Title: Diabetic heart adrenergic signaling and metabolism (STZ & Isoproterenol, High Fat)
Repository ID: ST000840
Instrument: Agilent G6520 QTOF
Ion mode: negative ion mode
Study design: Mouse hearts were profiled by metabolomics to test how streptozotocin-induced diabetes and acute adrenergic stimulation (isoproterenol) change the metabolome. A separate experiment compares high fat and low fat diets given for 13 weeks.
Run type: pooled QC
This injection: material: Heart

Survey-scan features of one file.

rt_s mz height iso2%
80 282.237 1.0e3 -
80 874.502 9.4e2 -
81 232.911 8.6e2 -
83 672.530 1.1e3 -
84 817.606 1.3e3 -
84 671.564 8.6e2 -
85 683.562 1.0e3 -
86 702.475 1.3e3 -
86 305.233 1.2e3 -
86 700.504 9.2e2 -
87 406.141 1.9e3 -
87 794.544 1.1e3 -
87 746.485 9.1e2 -
88 630.515 1.2e3 -
89 703.470 1.7e3 -
89 679.479 1.0e3 -
89 407.142 9.8e2 -
91 701.472 2.7e3 -
91 331.252 1.4e3 -
93 282.241 1.1e3 -
93 289.045 1.1e3 -
94 618.559 1.9e3 -
94 725.507 1.5e3 31
94 766.510 1.4e3 -
94 671.569 1.0e3 -
94 391.270 1.0e3 -
95 327.218 3.9e3 -
95 309.208 3.3e3 -
95 650.548 1.7e3 -
95 671.244 1.6e3 -
95 146.019 8.4e2 -
96 746.481 1.1e3 -
96 120.031 1.0e3 -
96 774.516 1.0e3 -
96 864.441 8.2e2 -
96 818.601 8.1e2 -
97 819.593 1.3e3 -
98 233.034 1.4e3 -
98 874.494 1.3e3 -
99 122.960 4.3e3 -
101 345.074 3.6e3 46
101 325.009 3.0e3 -
101 274.038 2.8e3 -
101 339.020 2.1e3 -
101 388.115 1.7e3 -
101 249.026 1.2e3 -
101 331.088 1.1e3 -
101 275.092 1.1e3 -
101 828.962 1.0e3 -
101 332.083 9.7e2 -
101 263.087 9.6e2 -
101 489.255 8.9e2 -
102 232.913 2.7e3 -
102 188.929 2.3e3 -
102 249.024 1.9e3 -
102 286.896 1.4e3 -
102 276.036 1.3e3 -
102 138.933 1.2e3 -
102 329.079 1.1e3 -
102 402.120 9.8e2 -
102 316.050 8.3e2 -
103 247.030 4.4e3 -
103 232.911 2.9e3 -
103 198.882 1.1e3 -
103 470.237 1.1e3 -
103 503.249 9.8e2 -
103 415.153 8.1e2 -
104 487.257 1.3e3 -
104 317.085 1.1e3 -
104 486.228 9.3e2 -
104 136.883 8.7e2 -
104 501.240 8.2e2 -
105 141.008 2.6e3 -
105 116.960 1.6e3 -
105 204.902 1.1e3 -
105 208.924 9.7e2 -
105 160.832 9.5e2 -
105 136.927 8.3e2 -
106 355.095 1.9e3 61
106 487.252 1.1e3 -
106 228.920 8.6e2 -
107 872.525 1.1e3 -
107 573.288 1.1e3 -
107 180.917 9.7e2 -
108 199.794 1.0e3 -
108 470.231 9.3e2 -
109 195.799 1.4e3 -
109 623.296 1.0e3 -
109 447.251 9.9e2 -
110 549.286 2.0e3 -
110 675.448 2.0e3 -
110 197.797 1.7e3 -
110 491.221 1.4e3 -
110 417.056 9.6e2 -
111 593.320 1.5e3 -
112 431.201 2.2e3 -
112 493.200 2.1e3 -
112 567.299 1.9e3 -
112 469.213 1.7e3 -
112 630.512 1.6e3 -
112 460.237 1.4e3 -
112 601.303 1.4e3 -
112 465.161 1.2e3 -
113 508.237 2.2e3 -
113 503.219 1.5e3 -
113 568.319 1.2e3 -
113 535.209 1.1e3 -
113 514.287 9.1e2 -
113 562.274 9.0e2 -
114 528.285 3.1e3 -
114 494.297 2.3e3 -
114 459.241 2.3e3 -
114 521.253 2.1e3 -
114 509.237 1.6e3 -
114 603.938 1.5e3 -
114 565.277 1.2e3 -
114 545.266 9.9e2 -
114 488.258 9.2e2 -
114 472.216 9.1e2 -
114 180.010 8.3e2 -
115 504.289 3.9e3 -
115 507.233 2.3e3 -
115 517.202 2.3e3 -
115 464.283 2.2e3 -
115 653.278 2.1e3 -
115 547.276 1.8e3 -
115 703.471 1.8e3 -
115 600.302 1.7e3 -
115 440.238 1.7e3 -
115 505.263 1.3e3 -
115 495.302 1.2e3 -
115 60.989 1.2e3 -
115 728.969 8.4e2 -
116 566.301 4.4e3 -
116 599.289 3.3e3 -
116 680.546 2.8e3 -
116 289.127 1.7e3 -
116 660.245 1.6e3 -
116 455.206 1.6e3 -
116 560.306 1.5e3 -
116 511.198 1.4e3 -
116 468.230 1.4e3 -
116 553.185 1.4e3 -
116 693.946 1.2e3 -
116 479.281 1.1e3 -
116 635.267 9.6e2 -
117 513.209 3.6e3 -
117 157.114 2.9e3 -
117 287.148 2.7e3 -
117 506.301 1.7e3 -
117 112.044 1.6e3 -
117 251.188 1.3e3 -
117 621.293 1.2e3 -
117 421.266 1.1e3 -
117 564.308 1.0e3 -
117 333.262 9.7e2 -
117 357.915 9.3e2 -
117 497.226 8.5e2 -
117 870.554 8.2e2 -
117 681.279 8.1e2 -
118 711.280 4.5e3 -
118 585.325 3.5e3 -
118 564.516 2.2e3 -
118 606.307 2.2e3 -
118 668.296 2.2e3 -
118 298.260 1.9e3 -
118 574.292 1.7e3 -
118 495.212 1.6e3 -
118 508.313 1.6e3 -
118 324.273 1.6e3 -
118 149.050 1.6e3 -
118 465.297 1.5e3 -
118 402.277 1.5e3 -
118 892.572 1.4e3 59
118 699.492 1.4e3 -
118 453.277 1.3e3 -
118 509.318 1.0e3 -
118 411.243 1.0e3 -
118 632.568 1.0e3 -
118 243.172 9.4e2 -
118 373.179 8.5e2 -
119 541.341 3.3e3 -
119 152.987 2.2e3 -
119 326.292 2.1e3 -
119 550.291 1.9e3 -
119 441.262 1.7e3 -
119 630.499 1.6e3 -
119 485.267 1.5e3 -
119 367.227 1.4e3 -
119 596.286 1.4e3 -
119 116.900 1.2e3 -
119 563.298 1.1e3 -
119 146.072 1.1e3 -
119 693.941 1.1e3 -
119 612.284 1.0e3 -
119 455.294 9.9e2 -
119 447.259 9.8e2 -
119 749.496 9.3e2 -
119 669.548 8.4e2 -
119 319.119 8.1e2 -
